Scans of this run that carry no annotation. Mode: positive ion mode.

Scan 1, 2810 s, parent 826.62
171.138 10
175.133 41
184.073 12
227.201 26
228.204 9
233.175 18
239.107 100
240.110 21
255.232 17
301.141 13
307.263 12
309.279 8
341.212 19
342.214 7
393.298 7
413.266 49
414.270 17
431.168 12
437.190 23
529.240 8
551.502 16
552.505 10

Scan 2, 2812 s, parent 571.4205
159.138 11
175.133 100
176.136 9
182.190 18
224.237 7
227.200 73
228.204 16
233.175 44
243.232 12
251.185 8
257.247 62
258.251 13
271.263 10
285.278 25
291.215 9
301.141 15
389.250 7
413.266 61
422.802 8
447.294 9
563.378 7
569.313 13

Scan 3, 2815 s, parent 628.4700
133.086 6
149.023 53
157.122 15
167.034 6
175.133 37
223.063 8
225.042 6
227.200 100
228.204 14
233.175 12
285.009 16
299.061 12
355.070 18
356.072 6
359.028 9
360.323 5
413.267 8
447.293 5
505.335 5
563.229 10
563.369 5
621.421 5

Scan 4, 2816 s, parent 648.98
157.122 2
175.133 5
227.200 100
228.204 19
312.326 11
313.329 2

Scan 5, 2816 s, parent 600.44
167.034 7
175.133 100
176.136 8
227.200 8
233.175 41
234.178 4
239.107 19
250.253 21
251.183 7
255.232 7
264.268 21
291.216 10
301.060 7
301.141 9
312.325 9
367.268 8
389.249 11
413.266 38
414.268 10
447.292 12
505.335 12
563.379 15

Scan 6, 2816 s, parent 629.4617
175.133 65
223.063 6
225.042 6
227.201 100
228.204 20
233.175 27
251.185 5
285.009 12
286.009 5
291.216 6
299.061 10
301.141 6
355.070 21
356.070 10
357.066 5
359.029 8
389.250 7
413.266 28
447.292 5
505.333 7
548.464 7
563.377 5

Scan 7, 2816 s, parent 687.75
223.063 24
225.042 22
227.200 29
233.175 100
245.226 14
285.010 38
286.009 13
291.216 22
299.061 28
300.062 14
301.142 16
307.262 16
355.069 40
356.069 24
357.067 15
359.028 73
360.029 43
361.026 39
367.269 16
393.297 30
413.266 27
414.270 16

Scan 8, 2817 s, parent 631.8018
133.086 14
149.023 63
157.122 45
159.138 9
175.133 100
176.136 9
195.084 12
227.201 17
228.204 12
233.175 41
234.178 7
239.107 8
262.252 7
264.268 11
334.106 9
338.341 8
358.195 11
389.163 8
390.167 28
413.266 15
505.333 7
563.378 7

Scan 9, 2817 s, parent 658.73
227.200 100
228.204 33
233.175 89
234.177 12
239.107 23
251.185 16
257.225 13
291.217 23
307.263 22
309.227 14
338.342 21
357.242 14
367.268 13
389.249 13
413.268 22
414.268 10
447.292 17
505.333 16
562.479 62
563.375 13
563.482 29
621.421 16

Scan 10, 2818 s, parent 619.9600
135.081 7
135.117 3
149.023 6
157.122 7
175.133 16
233.174 6
239.107 100
240.110 17
250.253 34
251.256 6
264.268 35
265.273 6
278.284 3
281.153 7
282.279 3
284.294 3
295.169 10
296.174 4
303.305 2
312.326 2
321.314 3
338.342 4

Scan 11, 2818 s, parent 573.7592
133.086 16
149.023 26
157.122 50
159.138 9
175.133 100
176.136 10
182.190 9
185.079 9
227.201 14
233.175 35
243.232 6
251.185 6
257.247 11
285.279 7
301.141 12
413.267 53
414.267 10
426.797 7
441.297 7
447.292 9
505.337 8
563.377 7

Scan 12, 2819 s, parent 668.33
148.025 46
149.023 31
149.043 5
157.122 11
167.056 10
175.133 28
225.043 11
227.201 100
228.204 71
229.207 19
233.175 13
239.094 10
285.009 26
299.061 18
355.070 26
359.028 45
360.029 14
361.026 9
413.266 5
520.301 70
521.304 27
522.301 7

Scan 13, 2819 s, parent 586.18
133.086 6
149.023 19
157.122 19
159.138 4
175.133 45
176.136 4
195.084 5
199.169 4
224.236 3
227.200 100
228.204 19
233.175 11
238.253 4
257.248 8
264.065 4
270.279 3
285.279 5
298.310 4
304.097 3
356.179 4
362.140 4
413.266 8

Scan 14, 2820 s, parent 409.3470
57.071 10
69.071 2
71.086 15
149.023 100
150.027 11
167.034 5
169.101 2

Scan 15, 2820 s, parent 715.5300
149.023 42
150.027 3
157.122 7
167.034 4
175.133 17
177.055 3
227.200 21
228.204 3
233.175 7
326.341 3
413.266 2
447.292 3
505.334 2
518.284 3
563.375 2
621.418 2
679.460 3
713.517 100
715.525 18

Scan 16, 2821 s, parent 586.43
133.086 9
149.023 24
157.122 32
159.138 7
173.059 4
175.133 69
176.136 7
195.083 5
199.169 4
227.200 100
228.204 20
233.175 18
257.247 9
264.065 5
270.278 4
285.279 7
304.098 4
356.180 4
362.140 5
389.159 4
413.266 14
414.269 4

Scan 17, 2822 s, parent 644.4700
133.086 12
149.023 56
157.122 41
159.138 8
175.133 100
176.136 9
177.055 10
227.201 8
233.174 34
253.141 14
301.141 9
303.306 7
309.201 19
360.324 21
413.266 19
447.292 7
505.338 9
562.480 87
563.384 6
563.483 47
564.488 13
621.417 8

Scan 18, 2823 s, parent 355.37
81.071 56
83.086 94
85.102 27
95.086 69
97.102 100
100.076 24
107.086 20
109.102 54
111.081 21
111.117 59
114.092 30
121.101 39
123.117 31
125.096 20
125.133 21
128.107 23
135.117 49
149.133 39
163.148 24
303.304 42
321.315 38
338.341 52

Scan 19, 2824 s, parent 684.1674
149.023 95
157.122 22
167.034 12
175.133 54
223.063 7
225.043 16
227.200 11
233.174 22
239.095 8
285.009 21
299.062 15
301.141 31
302.144 6
312.326 17
355.070 22
359.028 42
360.030 10
413.266 100
414.269 31
495.440 6
520.301 18
521.302 7

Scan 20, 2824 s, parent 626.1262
133.086 6
149.023 57
157.086 8
157.122 25
159.138 6
167.034 8
175.133 48
176.136 7
223.064 9
227.200 100
233.175 18
285.010 15
299.061 10
319.167 18
355.070 18
359.029 13
413.266 5
430.236 8
433.130 6
563.230 19
564.234 7
621.416 5

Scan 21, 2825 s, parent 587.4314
133.086 17
149.023 34
149.132 4
157.122 48
159.138 9
175.133 100
176.136 7
199.169 9
227.201 51
228.204 32
233.175 25
257.247 12
264.066 4
270.278 7
285.279 4
298.310 7
301.141 14
307.263 4
362.140 10
413.266 48
447.290 4
505.335 7

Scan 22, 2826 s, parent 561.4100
117.091 47
133.086 4
149.023 22
150.027 6
157.122 18
171.099 17
173.079 22
175.133 30
177.054 4
191.143 7
227.201 53
228.204 8
233.174 10
299.061 6
301.141 27
367.136 7
368.144 24
369.151 6
413.266 100
423.831 4
447.294 4
505.334 5

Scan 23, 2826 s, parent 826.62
173.060 14
175.133 100
184.073 27
227.201 51
228.204 14
233.175 44
239.108 26
255.232 20
279.159 20
291.216 12
299.061 12
301.141 23
307.263 23
309.278 13
413.266 81
414.269 24
435.346 13
437.192 42
437.365 18
529.239 15
551.504 37
552.508 18

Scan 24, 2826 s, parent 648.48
148.025 4
149.023 3
157.122 3
175.133 7
199.169 9
227.201 100
228.204 17
229.206 2
233.175 2
255.232 12
256.235 2
312.326 11

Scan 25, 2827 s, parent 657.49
149.023 21
157.122 46
158.126 6
159.138 11
173.133 8
175.133 100
176.137 10
227.200 97
228.203 19
233.175 41
234.178 6
291.216 7
309.228 8
320.255 6
360.321 11
389.251 10
413.267 13
447.294 14
505.335 14
562.481 40
563.376 10
621.417 12

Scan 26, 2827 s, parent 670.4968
148.025 37
149.023 99
157.122 23
167.034 11
175.133 60
225.043 13
227.201 96
233.175 25
285.010 38
286.010 11
299.062 32
355.070 44
356.070 17
357.068 11
359.028 28
360.029 17
361.026 17
413.266 11
520.301 48
521.304 33
522.303 13
670.495 100

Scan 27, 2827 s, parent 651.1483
148.025 57
149.023 25
150.021 5
157.122 40
159.138 8
175.133 100
176.136 11
191.143 8
227.201 41
228.204 35
229.207 12
233.175 41
234.178 6
251.185 6
264.268 7
285.009 8
291.216 9
312.326 96
313.329 26
338.341 7
355.070 8
367.268 6

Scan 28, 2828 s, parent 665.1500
149.023 3
175.133 4
199.169 11
227.200 100
228.204 17
255.232 13
256.235 2
359.028 4

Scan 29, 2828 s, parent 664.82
149.023 2
175.133 4
199.169 11
227.200 100
228.204 18
255.232 13
256.235 2
359.028 3

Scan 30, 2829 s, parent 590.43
125.000 5
133.086 22
149.023 38
149.132 4
157.122 50
159.138 5
173.117 5
175.133 100
176.136 11
177.164 5
227.200 12
233.174 31
253.141 11
285.009 6
301.139 5
309.228 4
321.279 10
413.267 33
414.268 13
418.404 5
441.297 18
442.298 5

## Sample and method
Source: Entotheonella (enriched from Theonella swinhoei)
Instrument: Q Exactive
Study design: Extracts of the marine sponge Theonella swinhoei (yellow chemotype) were compared with extracts of Entotheonella-enriched cell fractions obtained by differential centrifugation. The aim was to show which sponge natural products are associated with the Entotheonella symbiont.
Study: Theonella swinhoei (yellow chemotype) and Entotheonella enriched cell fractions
